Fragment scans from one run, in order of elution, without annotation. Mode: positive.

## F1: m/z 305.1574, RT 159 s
305.156 / 100%; 113.059 / 10%; 213.033 / 10%; 145.101 / 9%; 150.091 / 9%; 153.022 / 9%; 240.982 / 9%; 215.019 / 9%; 44.982 / 7%; 118.042 / 7%; 173.052 / 7%; 202.951 / 6%; 185.012 / 6%; 160.091 / 6%; 209.074 / 6%; 159.054 / 6%; 236.929 / 6%; 248.984 / 5%; 272.103 / 5%; 165.020 / 4%

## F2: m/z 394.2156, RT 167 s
394.213 / 100%; 219.031 / 90%; 215.060 / 77%; 137.065 / 73%; 209.077 / 70%; 187.070 / 67%; 204.012 / 67%; 197.084 / 66%; 251.935 / 64%; 291.071 / 64%; 332.017 / 63%; 251.078 / 62%; 367.171 / 62%; 219.052 / 60%; 277.087 / 60%; 149.062 / 57%; 245.041 / 57%; 136.935 / 55%; 224.073 / 51%; 193.055 / 50%; 192.068 / 49%; 247.112 / 49%; 132.059 / 48%; 240.985 / 48%; 310.097 / 48%; 337.107 / 45%; 167.044 / 41%; 235.048 / 41%

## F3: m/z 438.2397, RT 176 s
438.241 / 100%; 176.968 / 18%; 413.065 / 17%; 124.988 / 15%; 230.230 / 15%; 223.098 / 14%; 231.045 / 13%; 349.936 / 13%; 356.166 / 13%; 179.000 / 12%; 285.942 / 12%; 339.224 / 12%; 120.044 / 12%; 204.952 / 12%; 265.041 / 12%; 378.103 / 12%; 139.036 / 12%; 366.215 / 12%; 317.088 / 11%; 137.060 / 11%; 142.950 / 11%; 170.100 / 11%; 199.059 / 11%; 249.072 / 10%; 312.977 / 10%; 335.045 / 10%; 314.026 / 9%; 169.013 / 8%

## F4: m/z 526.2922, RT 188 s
526.292 / 100%; 288.064 / 26%; 300.938 / 23%; 161.023 / 22%; 373.087 / 21%; 445.838 / 20%; 117.087 / 19%; 223.074 / 18%; 236.886 / 18%; 207.012 / 17%; 297.132 / 17%; 411.096 / 17%; 511.138 / 17%; 308.991 / 17%; 210.987 / 16%; 198.218 / 16%; 294.114 / 16%; 511.979 / 16%; 267.168 / 15%; 469.007 / 15%; 293.007 / 14%; 305.111 / 14%; 339.128 / 14%; 436.868 / 14%; 211.030 / 14%; 265.193 / 14%; 337.092 / 14%; 251.065 / 14%

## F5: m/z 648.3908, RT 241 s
133.086 / 100%; 199.131 / 65%; 221.138 / 62%; 89.061 / 62%; 337.097 / 61%; 146.095 / 50%; 177.113 / 39%; 124.081 / 36%; 131.073 / 35%; 103.040 / 34%; 133.112 / 31%; 188.103 / 31%; 423.227 / 23%; 243.148 / 19%; 102.068 / 19%; 210.117 / 18%; 309.156 / 18%; 265.161 / 18%; 166.084 / 17%; 80.056 / 17%; 222.087 / 17%; 64.041 / 16%; 155.099 / 16%; 375.217 / 16%; 189.104 / 16%; 285.217 / 16%; 387.073 / 16%; 543.267 / 15%

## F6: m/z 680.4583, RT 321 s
680.459 / 100%; 337.106 / 28%; 678.305 / 17%; 118.098 / 15%; 163.105 / 15%; 87.046 / 14%; 449.130 / 14%; 121.072 / 12%; 313.906 / 12%; 357.224 / 12%; 585.242 / 12%; 179.111 / 12%; 212.163 / 12%; 141.087 / 11%; 273.124 / 11%; 329.226 / 11%; 387.088 / 11%; 313.177 / 11%; 528.152 / 11%; 254.896 / 11%; 508.789 / 11%; 443.737 / 10%; 173.099 / 10%; 149.101 / 10%; 266.135 / 10%; 169.048 / 9%; 542.164 / 9%; 295.144 / 9%

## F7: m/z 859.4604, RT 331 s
441.224 / 100%; 442.227 / 39%; 403.245 / 16%; 356.226 / 15%; 538.251 / 11%; 420.240 / 11%; 423.209 / 10%; 327.238 / 10%; 356.260 / 9%; 436.271 / 9%; 576.977 / 9%; 601.098 / 9%; 419.257 / 8%; 375.201 / 8%; 440.172 / 8%; 157.124 / 8%; 327.248 / 8%; 349.162 / 8%; 464.197 / 7%; 330.916 / 7%; 373.244 / 7%; 401.229 / 7%; 183.178 / 7%; 295.169 / 7%; 151.013 / 7%; 325.156 / 7%; 424.217 / 7%; 431.235 / 7%

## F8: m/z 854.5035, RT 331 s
401.234 / 100%; 355.226 / 53%; 327.233 / 51%; 441.223 / 50%; 436.271 / 43%; 402.229 / 25%; 373.234 / 24%; 419.241 / 24%; 442.214 / 23%; 356.232 / 20%; 420.242 / 18%; 317.197 / 17%; 357.243 / 17%; 375.228 / 17%; 328.232 / 17%; 435.219 / 16%; 715.094 / 16%; 241.049 / 14%; 327.184 / 14%; 301.214 / 14%; 626.221 / 14%; 516.265 / 13%; 662.821 / 13%; 345.373 / 13%; 383.224 / 13%; 755.185 / 13%; 133.080 / 12%; 175.132 / 12%

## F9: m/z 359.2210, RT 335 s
359.217 / 100%; 123.077 / 13%; 97.990 / 13%; 91.070 / 12%; 177.164 / 12%; 198.014 / 12%; 109.103 / 12%; 105.032 / 11%; 181.123 / 11%; 85.022 / 11%; 264.203 / 11%; 163.149 / 11%; 225.086 / 10%; 249.125 / 10%; 217.232 / 10%; 109.044 / 10%; 319.173 / 10%; 357.205 / 10%; 306.137 / 10%; 150.901 / 10%; 121.105 / 9%; 186.999 / 9%; 303.135 / 9%; 163.075 / 9%; 191.149 / 9%; 221.143 / 9%; 223.803 / 9%; 286.138 / 9%

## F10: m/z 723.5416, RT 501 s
175.134 / 100%; 117.092 / 82%; 233.172 / 63%; 186.130 / 34%; 157.103 / 31%; 215.147 / 30%; 349.260 / 28%; 291.216 / 26%; 424.320 / 20%; 108.089 / 19%; 242.187 / 18%; 718.000 / 18%; 206.144 / 17%; 187.122 / 16%; 137.107 / 15%; 139.113 / 15%; 158.130 / 15%; 720.586 / 15%; 273.178 / 15%; 270.744 / 15%; 299.734 / 15%; 118.094 / 14%; 256.822 / 14%; 173.136 / 14%; 115.076 / 14%; 217.176 / 13%; 131.074 / 13%; 371.241 / 13%

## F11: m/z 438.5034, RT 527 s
438.501 / 100%; 176.071 / 17%; 365.159 / 16%; 161.102 / 15%; 133.089 / 14%; 214.254 / 14%; 337.207 / 14%; 195.995 / 13%; 295.115 / 13%; 151.008 / 13%; 223.964 / 12%; 195.969 / 12%; 423.241 / 11%; 293.172 / 11%; 144.017 / 11%; 247.885 / 10%; 193.083 / 10%; 296.264 / 9%; 430.997 / 9%; 210.142 / 9%; 297.161 / 8%; 369.124 / 8%; 388.346 / 8%; 436.761 / 7%; 254.092 / 6%; 262.813 / 6%; 270.310 / 6%; 337.097 / 6%

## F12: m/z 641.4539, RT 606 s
117.090 / 100%; 233.177 / 59%; 175.134 / 59%; 389.256 / 40%; 292.225 / 32%; 99.079 / 29%; 313.196 / 28%; 447.292 / 28%; 97.063 / 28%; 291.215 / 27%; 87.046 / 22%; 115.072 / 21%; 387.235 / 20%; 108.083 / 18%; 438.285 / 18%; 181.087 / 17%; 322.191 / 17%; 182.109 / 16%; 137.106 / 16%; 175.161 / 16%; 176.145 / 15%; 204.155 / 15%; 261.229 / 15%; 564.378 / 15%; 81.071 / 15%; 79.065 / 15%; 176.115 / 15%; 365.378 / 15%

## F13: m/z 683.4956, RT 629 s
117.091 / 100%; 175.132 / 52%; 186.125 / 48%; 215.146 / 41%; 233.177 / 27%; 244.167 / 23%; 389.251 / 23%; 331.228 / 22%; 291.219 / 20%; 313.201 / 20%; 273.191 / 19%; 234.181 / 18%; 292.215 / 18%; 101.063 / 17%; 187.132 / 17%; 204.146 / 17%; 371.242 / 17%; 290.720 / 15%; 603.416 / 15%; 373.229 / 15%; 255.156 / 15%; 99.081 / 15%; 309.239 / 15%; 115.076 / 15%; 447.276 / 14%; 262.187 / 14%; 429.111 / 14%; 91.049 / 14%

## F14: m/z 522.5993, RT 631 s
522.600 / 100%; 147.011 / 17%; 163.000 / 16%; 165.128 / 14%; 90.980 / 14%; 186.196 / 13%; 270.317 / 13%; 282.323 / 13%; 107.965 / 12%; 111.117 / 12%; 256.825 / 12%; 283.170 / 12%; 303.185 / 12%; 261.105 / 11%; 338.113 / 11%; 222.957 / 11%; 289.988 / 11%; 242.798 / 11%; 314.786 / 10%; 376.741 / 10%; 207.062 / 10%; 326.141 / 10%; 177.989 / 10%; 233.072 / 10%; 248.205 / 10%; 254.282 / 10%; 382.198 / 10%; 161.019 / 9%

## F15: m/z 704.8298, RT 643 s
117.090 / 100%; 233.175 / 67%; 215.142 / 66%; 186.123 / 51%; 185.114 / 38%; 244.167 / 35%; 291.216 / 33%; 323.262 / 33%; 173.115 / 33%; 430.285 / 29%; 234.176 / 28%; 175.134 / 27%; 196.863 / 27%; 309.043 / 25%; 374.839 / 24%; 217.055 / 23%; 411.171 / 23%; 115.073 / 21%; 536.232 / 20%; 221.148 / 20%; 273.194 / 20%; 274.189 / 20%; 146.113 / 19%; 211.205 / 19%; 330.232 / 19%; 389.249 / 19%; 512.697 / 19%; 157.111 / 18%

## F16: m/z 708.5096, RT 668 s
607.391 / 100%; 551.326 / 59%; 663.458 / 56%; 608.391 / 38%; 495.265 / 36%; 496.267 / 27%; 552.325 / 25%; 664.537 / 19%; 215.150 / 17%; 609.397 / 17%; 221.045 / 16%; 186.122 / 14%; 539.207 / 13%; 216.007 / 13%; 233.184 / 13%; 594.930 / 13%; 665.463 / 13%; 165.082 / 12%; 256.816 / 12%; 312.025 / 12%; 354.966 / 12%; 423.849 / 12%; 664.462 / 12%; 418.175 / 12%; 206.918 / 12%; 495.312 / 11%; 253.104 / 11%; 353.178 / 11%

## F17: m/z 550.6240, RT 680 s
550.627 / 100%; 138.905 / 27%; 298.344 / 20%; 218.916 / 18%; 214.876 / 16%; 297.200 / 16%; 547.341 / 16%; 237.109 / 15%; 483.294 / 15%; 90.975 / 15%; 80.958 / 14%; 326.293 / 14%; 254.823 / 13%; 493.239 / 13%; 71.104 / 12%; 267.129 / 12%; 425.208 / 12%; 162.013 / 12%; 337.104 / 12%; 87.976 / 12%; 248.999 / 12%; 148.011 / 12%; 236.130 / 12%; 281.098 / 12%; 365.237 / 12%; 183.999 / 11%; 548.356 / 11%; 262.938 / 11%

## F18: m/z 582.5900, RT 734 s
282.279 / 100%; 299.304 / 42%; 283.276 / 37%; 147.014 / 24%; 216.923 / 22%; 127.150 / 17%; 262.818 / 17%; 85.108 / 17%; 579.490 / 17%; 358.272 / 16%; 300.302 / 16%; 190.027 / 15%; 328.329 / 15%; 337.105 / 15%; 403.875 / 15%; 451.258 / 15%; 527.283 / 15%; 295.143 / 14%; 312.955 / 14%; 123.043 / 14%; 303.012 / 14%; 325.129 / 14%; 176.043 / 13%; 196.869 / 13%; 272.876 / 12%; 293.221 / 12%; 580.503 / 12%; 138.902 / 12%

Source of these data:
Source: Porites
Instrument: maXis
Study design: Coral (Porites) samples were collected to allow 3D visualization of the coral metabolome.
This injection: material: coral tissue
Dataset: 3D Coral Metabolomics
